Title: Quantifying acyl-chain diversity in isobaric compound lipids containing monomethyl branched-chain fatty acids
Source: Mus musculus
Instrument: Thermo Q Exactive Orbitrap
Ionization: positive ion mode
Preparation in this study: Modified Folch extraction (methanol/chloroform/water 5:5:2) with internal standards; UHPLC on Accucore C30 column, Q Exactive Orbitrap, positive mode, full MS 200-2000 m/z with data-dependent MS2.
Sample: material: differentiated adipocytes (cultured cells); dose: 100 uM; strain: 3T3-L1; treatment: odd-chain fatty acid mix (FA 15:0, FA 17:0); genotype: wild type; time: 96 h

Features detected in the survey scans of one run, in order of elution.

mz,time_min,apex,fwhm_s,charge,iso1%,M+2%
580.903,2.70,5.2e5,3,-,-,-
654.202,2.70,5.1e5,3,-,-,-
617.433,2.71,3.0e6,6,1,30,-
646.453,2.71,2.6e6,10,3,59,-
685.143,2.71,2.0e6,7,3,118,-
699.821,2.71,2.0e6,10,3,104,-
651.121,2.71,2.0e6,6,3,97,-
665.800,2.71,1.8e6,10,3,118,-
413.266,2.71,1.7e6,35,1,35,-
753.189,2.71,1.7e6,6,3,109,-
733.844,2.71,1.7e6,10,3,120,-
865.596,2.71,1.6e6,6,1,60,-
595.420,2.71,1.5e6,6,-,-,-
767.865,2.71,1.5e6,7,3,117,-
668.467,2.71,1.4e6,6,2,64,-
763.196,2.71,1.3e6,10,3,195,-
617.098,2.71,1.2e6,6,-,-,-
797.218,2.71,1.2e6,8,3,123,-
741.515,2.71,1.2e6,5,2,75,-
516.373,2.71,1.1e6,9,-,-,-
938.651,2.71,9.8e5,11,2,76,-
916.636,2.71,9.7e5,10,2,100,-
850.919,2.71,9.2e5,5,3,98,-
568.400,2.71,9.2e5,6,3,88,-
967.668,2.71,9.0e5,11,2,116,-
583.075,2.71,8.1e5,4,3,107,-
620.932,2.71,8.1e5,5,2,74,-
617.181,2.71,8.1e5,5,-,-,-
631.691,2.71,8.0e5,4,-,-,-
887.617,2.71,7.9e5,11,2,90,-
617.767,2.71,7.5e5,7,-,-,-
584.161,2.71,7.3e5,5,-,-,-
835.910,2.71,7.3e5,7,3,144,-
580.657,2.71,7.3e5,3,-,-,-
1040.718,2.71,6.9e5,10,2,92,-
609.926,2.71,6.9e5,6,-,-,-
671.966,2.71,6.9e5,4,-,-,-
870.267,2.71,6.6e5,3,3,118,-
616.931,2.71,6.5e5,7,-,-,-
605.924,2.71,6.5e5,7,2,99,-
569.651,2.71,6.4e5,5,-,-,-
621.182,2.71,6.3e5,4,-,-,-
646.201,2.71,6.1e5,3,-,-,-
565.896,2.71,5.6e5,8,-,-,-
840.580,2.71,5.4e5,4,-,-,-
534.377,2.71,5.0e5,3,-,-,-
1033.714,2.71,4.9e5,10,-,-,-
547.387,2.71,4.8e5,7,-,-,-
748.521,2.73,2.4e6,9,3,75,-
655.792,2.73,2.4e6,5,3,101,-
621.770,2.73,2.0e6,5,3,87,-
602.426,2.73,2.0e6,10,3,74,-
719.166,2.73,2.0e6,7,3,183,-
738.513,2.73,2.0e6,6,3,104,-
636.445,2.73,1.9e6,6,3,88,-
894.616,2.73,1.5e6,6,2,67,-
587.747,2.73,1.5e6,6,3,88,-
772.536,2.73,1.4e6,8,3,110,-
787.211,2.73,1.2e6,6,3,128,-
791.883,2.73,1.2e6,6,3,111,-
843.584,2.73,1.1e6,6,2,93,-
822.072,2.73,1.0e6,5,2,104,-
801.888,2.73,1.0e6,6,3,115,-
720.004,2.73,1.0e6,7,2,112,-
996.686,2.73,9.8e5,5,2,86,-
945.652,2.73,9.0e5,6,2,120,-
821.234,2.73,8.6e5,5,3,235,-
793.051,2.73,8.5e5,6,-,-,-
594.916,2.73,8.0e5,3,-,-,-
825.906,2.73,7.8e5,4,3,123,-
831.241,2.73,7.7e5,8,3,171,-
646.956,2.73,7.7e5,8,-,-,-
855.591,2.73,7.6e5,3,3,85,-
595.167,2.73,7.5e5,5,-,-,-
866.098,2.73,7.4e5,7,2,129,-
1018.703,2.73,7.3e5,9,2,106,-
598.671,2.73,7.1e5,4,-,-,-
569.400,2.73,6.2e5,9,-,-,-
1047.720,2.73,6.0e5,5,2,136,-
583.910,2.73,5.4e5,5,-,-,-
620.685,2.73,4.9e5,4,-,-,-
1069.735,2.73,4.9e5,10,2,123,-
689.815,2.74,2.4e6,6,3,107,-
670.468,2.74,2.4e6,6,3,95,-
675.139,2.74,2.2e6,7,3,179,-
573.407,2.74,2.1e6,9,1,38,-
850.590,2.74,2.1e6,9,2,68,-
723.838,2.74,2.0e6,6,3,122,-
757.860,2.74,1.8e6,5,3,92,-
901.625,2.74,1.6e6,5,2,87,-
743.185,2.74,1.5e6,5,3,141,-
697.488,2.74,1.4e6,8,2,65,-
872.604,2.74,1.4e6,7,2,89,-
923.638,2.74,1.4e6,7,2,78,-
770.536,2.74,1.3e6,6,2,72,-
573.072,2.74,1.2e6,7,-,-,-
806.892,2.74,1.2e6,6,3,91,-
952.659,2.74,1.2e6,7,2,100,-
777.207,2.74,1.1e6,5,-,-,-
974.673,2.74,9.3e5,6,2,114,-
